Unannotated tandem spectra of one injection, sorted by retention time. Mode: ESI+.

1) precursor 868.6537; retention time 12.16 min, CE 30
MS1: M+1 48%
184.0523 (5), 184.0731 (100), 810.6038 (6)

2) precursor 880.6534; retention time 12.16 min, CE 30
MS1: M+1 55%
184.0526 (4), 184.0733 (100), 341.3022 (4), 625.5216 (11), 822.6028 (6)

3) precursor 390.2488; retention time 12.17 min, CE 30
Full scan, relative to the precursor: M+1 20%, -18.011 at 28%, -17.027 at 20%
71.0858 (15), 149.0230 (100), 217.8963 (12), 219.0681 (13)

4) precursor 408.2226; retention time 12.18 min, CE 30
56.2216 (93), 58.0969 (100), 79.5128 (88), 105.6768 (93), 115.8925 (92), 190.6817 (92), 195.1228 (96)

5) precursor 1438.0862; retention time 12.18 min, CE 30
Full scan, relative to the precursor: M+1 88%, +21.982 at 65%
149.7559 (6), 184.0732 (100), 226.9576 (6), 259.3854 (8), 757.7573 (6)

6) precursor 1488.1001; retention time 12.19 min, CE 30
184.0731 (100), 746.5699 (4)

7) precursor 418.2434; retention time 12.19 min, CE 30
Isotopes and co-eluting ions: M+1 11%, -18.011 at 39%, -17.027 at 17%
52.5133 (75), 54.3143 (74), 54.9986 (80), 57.2738 (100), 98.4182 (90), 296.2305 (77), 381.5720 (83)

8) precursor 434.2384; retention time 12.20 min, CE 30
97.0824 (86), 121.1748 (84), 262.5722 (89), 268.0317 (79), 320.5756 (73), 356.3054 (100)

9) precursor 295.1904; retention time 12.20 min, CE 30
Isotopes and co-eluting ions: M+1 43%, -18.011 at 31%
50.5689 (100), 51.1920 (76), 53.0841 (96), 68.8204 (88), 89.2035 (94), 148.3046 (95)

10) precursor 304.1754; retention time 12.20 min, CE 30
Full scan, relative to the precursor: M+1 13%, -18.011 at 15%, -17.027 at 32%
59.7648 (100), 70.2423 (85), 80.8558 (93), 141.4402 (84), 194.5842 (85)

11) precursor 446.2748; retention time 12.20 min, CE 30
81.8065 (81), 83.5140 (96), 88.1118 (98), 101.7515 (100), 276.6461 (75)

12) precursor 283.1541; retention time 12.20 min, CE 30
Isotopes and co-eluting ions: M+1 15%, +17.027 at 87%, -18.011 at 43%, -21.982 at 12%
50.8531 (73), 66.4580 (100), 71.3057 (79), 84.4649 (75), 86.4652 (79), 91.4102 (81), 118.7445 (83), 121.3285 (84), 153.5255 (75)

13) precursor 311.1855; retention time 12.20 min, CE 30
50.3236 (99), 59.9203 (100), 65.5852 (92), 96.2292 (91), 124.1161 (94), 127.5515 (93), 170.3055 (88)

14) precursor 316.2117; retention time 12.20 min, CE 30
52.1592 (71), 54.8323 (83), 62.8551 (70), 72.4004 (87), 115.6367 (73), 196.2202 (78), 255.9647 (89), 316.2142 (100)

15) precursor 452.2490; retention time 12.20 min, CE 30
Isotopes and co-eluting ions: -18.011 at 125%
89.0597 (100), 93.1185 (58), 133.0862 (60), 239.1515 (65)

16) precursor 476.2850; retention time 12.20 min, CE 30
70.9558 (59), 74.0495 (69), 88.1119 (100), 99.8760 (57), 216.8092 (67)

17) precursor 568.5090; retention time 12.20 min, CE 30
112.0280 (48), 118.9856 (43), 123.1170 (77), 368.3525 (77), 416.3441 (47), 468.3617 (100), 485.2843 (57)

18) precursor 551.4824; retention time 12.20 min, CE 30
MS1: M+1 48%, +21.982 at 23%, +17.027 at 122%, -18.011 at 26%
81.0700 (79), 95.0856 (100), 99.0446 (65), 109.1012 (59), 143.9816 (48), 502.2091 (44)

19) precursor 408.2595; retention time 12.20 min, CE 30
99.0444 (100), 113.0593 (77), 176.1110 (77), 184.8447 (95), 310.1718 (88), 319.1054 (78)

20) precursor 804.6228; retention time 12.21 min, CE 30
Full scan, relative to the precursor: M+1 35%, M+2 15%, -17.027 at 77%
184.0732 (100), 746.5701 (5)

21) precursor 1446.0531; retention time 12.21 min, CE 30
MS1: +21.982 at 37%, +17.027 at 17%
169.9543 (16), 184.0730 (23), 193.8251 (15), 265.7240 (17), 310.7416 (13), 469.7860 (15), 556.1868 (18), 563.5042 (64), 564.5070 (41), 601.5211 (100), 602.5261 (66)

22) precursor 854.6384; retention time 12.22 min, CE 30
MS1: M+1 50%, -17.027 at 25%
184.0731 (100), 256.4370 (8), 533.7752 (6), 627.5321 (13)

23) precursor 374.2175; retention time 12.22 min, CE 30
54.9615 (54), 55.2083 (52), 63.5841 (52), 73.1468 (52), 85.2645 (48), 88.1121 (100), 193.9765 (53), 208.5404 (53)

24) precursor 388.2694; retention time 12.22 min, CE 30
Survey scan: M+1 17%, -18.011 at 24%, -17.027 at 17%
53.7808 (32), 61.4971 (29), 88.1123 (100), 117.7709 (28), 186.4392 (27), 366.6216 (29)

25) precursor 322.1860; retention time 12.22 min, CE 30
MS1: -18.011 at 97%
84.2771 (88), 148.5337 (99), 203.2738 (93), 257.9352 (100)

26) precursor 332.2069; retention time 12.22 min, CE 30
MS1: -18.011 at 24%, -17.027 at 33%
64.5118 (88), 82.6833 (74), 84.9677 (79), 88.1119 (100), 146.5573 (86), 164.4437 (82), 168.9556 (78), 230.5507 (76)

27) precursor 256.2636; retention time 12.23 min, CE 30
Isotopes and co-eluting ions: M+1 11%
87.7681 (18), 104.0087 (18), 140.5466 (16), 256.2636 (100)

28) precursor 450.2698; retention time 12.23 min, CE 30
88.1119 (100), 97.0644 (55), 207.7690 (50), 303.6813 (53), 439.0601 (48)

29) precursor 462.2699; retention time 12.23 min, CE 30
88.1123 (100), 103.1630 (81), 107.3708 (74), 116.4815 (78), 144.3104 (70), 162.6557 (79), 180.0472 (86), 183.5909 (74)

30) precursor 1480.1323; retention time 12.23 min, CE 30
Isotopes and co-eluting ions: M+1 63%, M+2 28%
184.0732 (100), 734.5692 (4), 746.5673 (8)

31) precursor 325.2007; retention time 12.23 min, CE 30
59.0709 (81), 169.0856 (100), 214.1329 (98), 271.2420 (88)

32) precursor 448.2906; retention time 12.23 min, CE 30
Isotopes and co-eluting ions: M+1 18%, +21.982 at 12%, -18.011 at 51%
88.1119 (100), 111.0306 (28), 161.0724 (33), 235.0901 (31)

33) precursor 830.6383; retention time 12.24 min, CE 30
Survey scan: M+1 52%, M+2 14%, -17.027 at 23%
184.0732 (100), 772.5807 (6)

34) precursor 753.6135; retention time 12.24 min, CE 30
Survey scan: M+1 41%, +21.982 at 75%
184.0732 (100), 613.5193 (14)

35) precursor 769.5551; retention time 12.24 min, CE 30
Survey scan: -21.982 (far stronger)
86.0964 (20), 95.0852 (4), 121.1008 (4), 146.9817 (100), 147.9864 (5), 184.0729 (19), 563.5031 (8), 564.5059 (29), 585.4873 (11), 586.4896 (47), 601.5196 (11), 710.4831 (24), 711.4858 (5), 769.5525 (25)

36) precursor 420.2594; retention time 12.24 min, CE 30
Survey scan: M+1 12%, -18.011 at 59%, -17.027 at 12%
91.6225 (91), 158.2324 (100)

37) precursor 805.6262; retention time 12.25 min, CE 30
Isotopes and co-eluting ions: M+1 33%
86.0964 (5), 146.9818 (13), 184.0525 (4), 184.0732 (100), 185.0768 (13), 339.2895 (5), 576.1727 (3), 597.0094 (3), 601.5146 (3), 623.5009 (20), 687.7478 (3), 747.5770 (6)

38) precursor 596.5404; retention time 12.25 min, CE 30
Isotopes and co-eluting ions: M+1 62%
326.1822 (96), 331.8609 (98), 396.7721 (93), 403.1676 (100)

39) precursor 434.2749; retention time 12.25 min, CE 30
50.1902 (80), 51.8654 (100), 54.2193 (66), 76.9898 (71), 133.6835 (72), 243.8998 (85), 303.6519 (74)

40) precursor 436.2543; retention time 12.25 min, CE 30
68.9935 (24), 149.0237 (100), 192.1513 (30), 208.0506 (23), 265.2912 (25)

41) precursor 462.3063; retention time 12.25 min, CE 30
55.8450 (93), 88.1123 (100)

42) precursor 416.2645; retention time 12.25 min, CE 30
52.8318 (55), 88.1120 (100), 196.5700 (57), 254.3513 (47), 271.4139 (55)

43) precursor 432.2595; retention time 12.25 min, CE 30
88.1118 (100), 94.9720 (28), 120.8725 (37), 294.2451 (32), 345.0765 (37)

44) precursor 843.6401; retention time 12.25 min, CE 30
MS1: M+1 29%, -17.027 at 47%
130.9428 (12), 146.9818 (36), 184.0738 (100), 267.1490 (11), 661.5173 (50), 785.5133 (15)

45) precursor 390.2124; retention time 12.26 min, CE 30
51.0333 (10), 77.9413 (12), 149.0227 (100), 167.0325 (16)

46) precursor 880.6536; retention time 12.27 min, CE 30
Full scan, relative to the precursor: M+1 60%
98.0901 (5), 184.0731 (100), 318.8792 (6), 428.4726 (6), 625.5178 (9), 822.5946 (7)

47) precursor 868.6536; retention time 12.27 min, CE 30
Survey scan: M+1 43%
165.9340 (8), 184.0732 (100), 287.2495 (8), 526.9903 (9)

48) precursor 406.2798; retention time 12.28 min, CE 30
70.5021 (89), 73.6677 (82), 87.2649 (86), 92.7669 (89), 93.4046 (100), 117.9716 (83), 382.7378 (97), 391.1119 (80)

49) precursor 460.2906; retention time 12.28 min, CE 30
52.0515 (100), 100.0765 (76), 159.0647 (98), 424.0831 (89)

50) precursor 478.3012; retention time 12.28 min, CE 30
84.9845 (42), 88.1117 (100), 99.0454 (46), 430.0588 (49)

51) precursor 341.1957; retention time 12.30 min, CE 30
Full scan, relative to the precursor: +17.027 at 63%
55.4088 (74), 56.9280 (100), 78.2765 (77), 81.1505 (86), 246.1590 (94)

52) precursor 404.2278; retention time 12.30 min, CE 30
61.6380 (89), 80.6239 (88), 128.1786 (81), 166.4008 (97), 303.1823 (92), 305.6436 (100), 333.8588 (94)

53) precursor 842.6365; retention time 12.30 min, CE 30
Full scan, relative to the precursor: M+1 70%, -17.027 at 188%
149.0033 (38), 159.1873 (36), 184.0739 (100), 320.2041 (32)

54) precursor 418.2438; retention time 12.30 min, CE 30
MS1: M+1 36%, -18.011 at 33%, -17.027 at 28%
55.5630 (85), 106.5480 (100), 152.7228 (81), 163.6411 (84)

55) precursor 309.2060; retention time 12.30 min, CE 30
70.7885 (100), 79.5954 (83), 90.5737 (85)

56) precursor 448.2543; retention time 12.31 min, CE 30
64.8974 (100), 70.9656 (95), 123.9818 (100), 192.8237 (93)

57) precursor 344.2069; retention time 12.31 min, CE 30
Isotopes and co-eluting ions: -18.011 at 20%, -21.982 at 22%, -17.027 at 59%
100.3713 (91), 105.3983 (95), 129.0928 (88), 150.9452 (100)

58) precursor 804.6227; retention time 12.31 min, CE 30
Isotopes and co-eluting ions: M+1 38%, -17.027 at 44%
130.2561 (8), 141.7116 (8), 157.7920 (7), 172.1509 (7), 184.0730 (100), 604.9026 (8)

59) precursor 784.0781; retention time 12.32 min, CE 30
86.0962 (4), 146.9817 (4), 184.0732 (100)

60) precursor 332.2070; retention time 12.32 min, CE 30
50.9198 (98), 51.5412 (84), 58.1931 (85), 59.3882 (83), 102.7689 (90), 152.4036 (90), 166.8686 (90), 253.7249 (100)

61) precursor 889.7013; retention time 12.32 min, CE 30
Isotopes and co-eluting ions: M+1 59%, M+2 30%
184.0731 (100), 300.0145 (7), 301.0132 (6), 504.3449 (6), 505.3535 (4), 772.5883 (10)

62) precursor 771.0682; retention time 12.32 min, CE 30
86.0961 (5), 184.0731 (100), 601.5206 (6), 602.5227 (3)

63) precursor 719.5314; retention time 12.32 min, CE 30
91.0422 (7), 135.0856 (7), 165.8317 (6), 184.0732 (100), 235.7803 (8), 257.7308 (8), 433.6763 (8), 576.5039 (12), 577.5139 (13), 578.5131 (39)

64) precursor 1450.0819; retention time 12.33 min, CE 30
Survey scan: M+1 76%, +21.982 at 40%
184.0728 (100), 561.1246 (17), 658.4125 (18), 829.2143 (18)

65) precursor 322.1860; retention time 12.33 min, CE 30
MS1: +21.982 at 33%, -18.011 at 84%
54.5008 (100), 59.6227 (97), 77.0831 (90), 110.4767 (94)

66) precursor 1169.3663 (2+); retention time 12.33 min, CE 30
184.0732 (100), 185.0769 (7), 490.3327 (5), 504.3465 (7), 589.5210 (7), 611.5051 (12), 612.5056 (10), 735.4959 (12), 736.4955 (8), 772.5836 (9), 773.5969 (6), 794.5616 (24), 795.5723 (19), 1035.7595 (4)

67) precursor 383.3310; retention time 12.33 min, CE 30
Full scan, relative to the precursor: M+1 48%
107.1112 (20), 108.8715 (20), 130.9272 (20), 136.9001 (19), 154.9419 (18), 321.9357 (21), 383.3317 (100)

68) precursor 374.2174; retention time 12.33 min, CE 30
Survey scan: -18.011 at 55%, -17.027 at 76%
125.0464 (94), 151.1140 (100), 196.7968 (90), 224.8021 (80), 224.9243 (95)

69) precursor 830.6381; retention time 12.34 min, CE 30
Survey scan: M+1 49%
184.0732 (100), 772.5789 (7)

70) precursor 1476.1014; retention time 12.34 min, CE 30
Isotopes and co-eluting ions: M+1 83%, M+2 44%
184.0732 (100), 772.5840 (11)

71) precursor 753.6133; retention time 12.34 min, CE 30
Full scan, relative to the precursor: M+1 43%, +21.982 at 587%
184.0732 (100), 613.5191 (22)

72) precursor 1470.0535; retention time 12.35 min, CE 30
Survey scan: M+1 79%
150.9449 (20), 426.0589 (21), 575.5022 (56), 613.5172 (100), 935.9497 (24), 1372.0709 (24)

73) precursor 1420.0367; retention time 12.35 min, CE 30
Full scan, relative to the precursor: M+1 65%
155.5490 (12), 213.3734 (12), 563.5016 (86), 575.5035 (100), 646.4275 (12)

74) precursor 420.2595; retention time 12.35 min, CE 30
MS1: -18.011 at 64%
59.6341 (82), 97.3003 (100), 235.6068 (80)

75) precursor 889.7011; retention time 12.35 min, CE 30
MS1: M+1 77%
100.0631 (7), 184.0732 (100), 185.0768 (12), 302.0095 (14), 773.6073 (8), 873.4517 (6)

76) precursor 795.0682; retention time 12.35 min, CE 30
86.0963 (22), 95.0852 (3), 146.9817 (100), 184.0731 (3), 467.2542 (3), 589.5187 (26), 590.5213 (10), 611.5009 (50), 612.5044 (23), 735.4933 (26), 736.4970 (14)

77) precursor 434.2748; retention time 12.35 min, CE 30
56.6492 (74), 59.6730 (100), 62.3338 (86), 74.0480 (78), 380.0576 (96)

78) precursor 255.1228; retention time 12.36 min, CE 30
58.0702 (85), 63.2526 (81), 88.6046 (87), 90.8798 (92), 127.3205 (83), 181.7038 (88), 222.8369 (100)

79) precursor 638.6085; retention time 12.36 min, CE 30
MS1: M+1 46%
242.8649 (26), 283.2628 (84), 311.2944 (100), 351.7146 (27), 638.6142 (45)

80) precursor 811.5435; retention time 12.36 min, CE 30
86.0962 (3), 184.0732 (100), 185.0771 (10)

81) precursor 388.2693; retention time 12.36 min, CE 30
52.9097 (81), 74.9014 (90), 143.8477 (88), 145.9762 (100)

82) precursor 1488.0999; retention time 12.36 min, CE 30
184.0733 (100), 772.5842 (13)

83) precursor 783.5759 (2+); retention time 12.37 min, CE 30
184.0732 (100), 504.3421 (6), 589.5167 (4), 611.5003 (7), 735.4962 (9), 772.5872 (4), 794.5640 (11)

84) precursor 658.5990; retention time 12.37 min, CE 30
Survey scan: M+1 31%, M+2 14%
89.0595 (100), 200.9166 (58), 274.8814 (57), 397.4067 (59)

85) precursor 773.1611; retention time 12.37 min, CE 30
184.0733 (100), 185.0765 (4)

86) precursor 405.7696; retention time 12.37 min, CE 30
57.0699 (63), 66.9622 (45), 69.0698 (51), 71.0855 (37), 83.0854 (71), 85.1011 (41), 97.1009 (100), 111.1168 (87), 321.2112 (48)

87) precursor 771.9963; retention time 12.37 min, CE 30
184.0734 (100)

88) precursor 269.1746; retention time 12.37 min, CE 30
55.4632 (96), 170.0682 (96), 178.3520 (100)

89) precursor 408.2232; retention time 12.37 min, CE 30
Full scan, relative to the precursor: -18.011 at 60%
81.0513 (97), 108.9936 (99), 166.8688 (92), 190.2106 (100)

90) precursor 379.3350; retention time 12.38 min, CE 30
62.1675 (100), 66.5110 (75), 120.8524 (91), 148.7581 (75), 151.7685 (80), 256.8965 (88)

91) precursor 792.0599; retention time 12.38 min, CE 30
86.0964 (36), 163.0156 (26), 184.0724 (59), 490.3311 (76), 504.3469 (100)

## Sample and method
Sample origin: Caenorhabditis elegans
MS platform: Thermo Orbitrap ID-X Tribrid
Genotype: wild type
Time: day 1 adult
Method: positive mode lipidomics, C18
Material: whole worms (day 1 adults)
Medium: NGM plates with OP50, 51 mM NaCl
Sample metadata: sample source: C.Elegans tissue
Study: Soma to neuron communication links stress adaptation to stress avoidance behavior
